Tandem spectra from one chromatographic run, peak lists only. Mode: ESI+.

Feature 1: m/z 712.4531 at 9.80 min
712.4529   100
475.2830   2
663.4225   2
99.0766   1
117.0856   1
709.4474   1
461.2729   1
329.1867   1
388.2247   1
447.2763   1
505.3104   1
679.4192   1
710.2135   1
482.3097   1
468.2901   1
432.2533   1
710.4681   1
361.2068   1

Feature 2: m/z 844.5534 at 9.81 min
844.5550   100
790.4952   6
790.8342   4
563.3582   3
505.3204   3
790.1588   3
447.2824   3
389.2386   3
117.0866   2
621.4000   2
331.2016   2
842.2255   2
679.4378   2
87.0422   1
791.1711   1
186.1194   1
737.4717   1
841.8878   1

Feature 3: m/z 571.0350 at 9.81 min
571.0327   100
447.2796   4
117.0862   3
505.3177   3
331.2015   3
108.0837   3
438.2644   2
313.1903   2
389.2373   2
467.2923   2
554.3687   2
273.1514   2
380.2323   2
400.2524   2
298.9379   2
401.7492   2

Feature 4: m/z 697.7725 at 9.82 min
697.7723   100
391.2146   2
649.4061   2
115.0700   2
453.2769   2
463.2689   2
388.2271   1
347.1946   1
504.3048   1
446.2666   1
99.0780   1
233.1644   1
389.2320   1
482.7886   1
417.2442   1
679.4345   1
117.0874   1
433.2671   1

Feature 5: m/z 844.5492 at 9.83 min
844.5491   100
790.1562   4
447.2809   2
175.1281   2
790.4917   2
790.8256   2
505.3102   2
389.2395   2
186.1157   1
621.3929   1
563.3586   1
117.0864   1
448.2836   1
679.4307   1
791.4943   1
99.0775   1
776.4790   1
233.1658   1

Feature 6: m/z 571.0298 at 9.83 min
571.0282   100
389.2321   5
447.2738   3
117.0859   3
331.1945   2
175.1269   2
564.3597   2
233.1658   2
561.3343   2
546.3325   2
505.3187   2
351.2123   2
391.2411   2
448.2823   2
562.9662   1
380.7303   1
563.3565   1
438.2718   1

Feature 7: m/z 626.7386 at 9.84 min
447.2772   100
371.2252   69
475.2882   69
389.2370   66
405.2317   64
446.2637   62
505.3095   62
388.2261   61
417.2468   54
438.7749   51
117.0853   49
157.1168   49
380.2290   48
388.7290   47
417.7526   47
624.3797   44
197.1063   44
446.7704   44

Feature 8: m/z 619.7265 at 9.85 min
619.7244   100
447.2751   3
539.9859   3
117.0871   2
389.2338   2
424.2559   2
186.1172   2
395.2382   2
563.3535   2
453.7700   2
521.3034   2
477.2870   2
108.0810   1
115.0717   1
505.3167   1
351.2117   1
453.2747   1
607.3822   1

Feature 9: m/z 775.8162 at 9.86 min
775.8174   100
727.1175   3
721.7673   3
712.7996   2
527.8067   2
577.3434   2
534.8154   2
728.1409   2
432.2596   2
606.3664   2
722.1085   2
593.3647   2
133.0813   2
323.1747   2
389.2135   2
727.4432   2
468.2694   2
166.0854   1

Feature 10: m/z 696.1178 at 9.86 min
692.4241   100
117.0869   93
505.3130   93
233.1643   92
483.2828   88
433.2593   73
363.1803   73
175.1251   72
425.2477   69
693.0910   67
133.0822   65
371.2269   61
563.3555   61
447.2807   58
99.0777   58
512.8077   58
454.2717   55
521.3087   54

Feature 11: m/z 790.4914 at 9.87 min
790.4919   100
746.4684   5
746.7868   5
117.0838   4
746.1310   3
741.7737   3
133.0825   2
698.0939   2
741.4617   2
731.4485   2
484.2728   2
787.4927   2
697.4136   2
760.8248   2
787.0251   2
736.1119   2
273.1542   2
683.0918   2

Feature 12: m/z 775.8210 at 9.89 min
775.8218   100
99.0771   3
727.1241   3
404.2257   3
210.1084   2
637.3879   2
729.1166   2
711.4253   2
133.0816   2
405.2215   2
461.2784   2
195.1132   2
333.1821   2
469.2650   2
449.2660   2
726.7122   2
753.4636   2
115.0691   2

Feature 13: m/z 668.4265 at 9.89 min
668.4258   100
117.0884   3
108.0816   3
405.2313   2
389.2436   2
482.2981   2
463.2716   2
361.2095   2
175.1277   2
438.2658   2
133.0840   2
402.2368   2
505.3200   2
477.2863   2
395.2465   1
549.3406   1
453.2792   1
460.2854   1

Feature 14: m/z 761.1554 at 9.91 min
761.1561   100
712.7872   3
707.4442   2
476.2872   2
389.2251   2
512.3146   2
469.2852   2
410.2430   1
446.2782   1
505.3196   1
454.2754   1
391.2273   1
175.1328   1
759.1353   1
367.7129   1
706.1297   1
439.7685   1
377.2099   1

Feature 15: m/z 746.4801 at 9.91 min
746.4809   100
697.7798   3
698.1161   3
117.0876   2
435.2439   2
99.0793   2
743.4608   2
177.1078   2
233.1712   2
475.2857   2
463.2917   2
133.0837   2
381.2321   2
361.2096   2
667.4061   2
595.3527   1
424.2675   1
446.2710   1

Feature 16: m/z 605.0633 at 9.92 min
605.0605   100
375.2278   4
505.3209   4
447.2841   4
433.2639   3
389.2400   3
157.1168   2
489.3130   2
506.3260   2
518.3339   2
491.3081   2
233.1669   2
402.7479   2
117.0877   2
393.2457   2
448.2855   2
528.3161   2
409.7548   1

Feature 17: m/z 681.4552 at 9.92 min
389.2424   100
677.7585   81
447.2825   77
678.0970   74
505.3232   74
563.3687   71
679.4405   70
403.2389   68
432.2617   57
678.4321   53
621.4044   49
490.2991   49
461.7793   48
551.3290   46
667.4143   46
331.2046   44
377.2084   42
493.2854   42

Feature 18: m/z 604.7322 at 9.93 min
604.7322   100
447.2891   3
389.2479   3
563.3613   3
505.3328   3
175.1291   2
375.2283   2
491.3148   2
117.0899   2
467.3007   2
409.2544   1
402.2575   1
433.2770   1
512.3091   1
503.3203   1
448.2931   1
87.0410   1
460.7898   1

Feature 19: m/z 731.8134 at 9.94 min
731.8125   100
683.1164   4
682.7817   3
683.7823   3
683.4440   3
709.4568   2
651.4188   2
505.3220   2
439.2671   2
453.2836   2
725.4558   2
439.7770   2
117.0881   2
345.2014   2
417.2599   1
526.3333   1
391.2277   1
424.2737   1

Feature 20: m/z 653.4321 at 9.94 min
653.4290   100
447.2849   3
117.0879   3
347.2032   3
505.3306   3
389.2442   2
405.2437   2
453.2789   2
563.3820   2
438.2778   2
373.2374   2
621.4094   2
175.1289   2
359.2181   2
651.4111   2
233.1710   2
446.2738   2
313.1885   1

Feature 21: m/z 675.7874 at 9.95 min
432.2641   100
447.2892   96
490.3057   89
389.2452   86
374.2230   78
653.7612   77
505.3258   76
117.0897   73
403.2448   71
653.4241   69
461.2823   68
319.1707   64
519.3206   59
654.0980   58
673.4381   57
377.2103   54
345.2050   52
435.2506   52

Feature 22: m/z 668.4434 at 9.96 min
668.4432   100
447.2894   2
563.3714   2
117.0887   1
389.2501   1
439.2767   1
621.4130   1
410.2567   1
331.2052   1
438.2798   1
505.3296   1
381.2371   1
409.2625   1
313.1969   1
380.2392   1
351.2186   1
410.7556   1
449.2667   1

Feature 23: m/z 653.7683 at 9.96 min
653.7676   100
447.2879   2
563.3720   2
117.0894   2
621.4136   2
389.2479   2
505.3321   1
446.2760   1
417.2583   1
108.0855   1
388.2382   1
579.3710   1
233.1734   1
351.2222   1
504.8316   1
475.2995   1
333.1896   1
463.2868   1

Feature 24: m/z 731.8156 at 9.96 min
731.8151   100
497.3128   2
682.7886   2
683.4537   2
453.2874   1
352.2067   1
447.2863   1
677.7718   1
439.2749   1
361.2162   1
728.7951   1
683.1195   1
475.7965   1
363.1934   1
115.0746   1
460.2927   1
371.2326   1
449.2685   1

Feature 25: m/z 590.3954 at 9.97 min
590.3939   100
117.0918   3
389.2470   3
447.2911   3
505.3297   3
563.3681   2
175.1324   2
108.0858   2
467.2986   2
409.2652   2
115.0749   2
313.1982   2
409.7618   2
157.1188   2
186.1227   2
380.2384   2
380.7471   1
554.8691   1

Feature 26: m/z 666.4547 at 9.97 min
663.4300   100
663.0958   88
663.7625   83
389.2485   57
447.2872   51
505.3297   45
662.7666   43
175.1313   39
563.3716   38
410.2499   36
391.2267   33
439.2783   33
468.2920   32
621.4133   30
448.2917   29
449.2682   28
439.7806   27
467.7951   26

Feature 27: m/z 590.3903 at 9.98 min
590.3890   100
505.3318   3
117.0884   3
447.2875   3
563.3684   2
389.2412   2
331.2066   2
438.7826   2
587.6178   2
99.0795   1
438.2782   1
564.3746   1
409.7591   1
503.3141   1
351.2188   1
186.1200   1
351.7201   1
313.1938   1

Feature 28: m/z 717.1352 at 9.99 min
717.1343   100
668.4335   3
668.0978   2
115.0726   2
446.2790   2
417.2566   2
668.7748   2
453.7766   1
99.0794   1
419.2527   1
117.0881   1
157.1237   1
669.4383   1
477.2975   1
367.2156   1
505.3147   1
424.2674   1
521.3262   1

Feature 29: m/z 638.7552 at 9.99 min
638.7538   100
117.0876   4
447.2925   4
389.2454   3
511.3226   2
635.6588   2
563.3652   2
233.1714   2
463.2836   2
438.2803   2
593.3798   2
621.4127   2
477.2964   2
535.3403   2
405.2402   2
505.3282   2
175.1291   2
419.2521   2

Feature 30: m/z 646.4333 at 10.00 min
447.2879   100
388.2363   92
389.2406   84
475.2964   83
380.2415   72
505.3279   69
117.0902   67
347.2003   66
417.2597   64
405.2390   64
351.2197   61
467.2991   54
504.3130   52
446.2771   52
475.7997   48
388.7399   45
408.2559   44
445.2662   44

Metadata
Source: Mus musculus
Acquired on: maXis
Study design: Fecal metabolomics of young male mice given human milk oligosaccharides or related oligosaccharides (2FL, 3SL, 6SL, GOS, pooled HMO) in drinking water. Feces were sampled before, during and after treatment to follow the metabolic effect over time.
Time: day after treatment: d17
Treatment: drinking water only (control)
Method: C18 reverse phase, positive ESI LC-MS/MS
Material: feces
Treatment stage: Post-treatment
Tags: Metabolomics
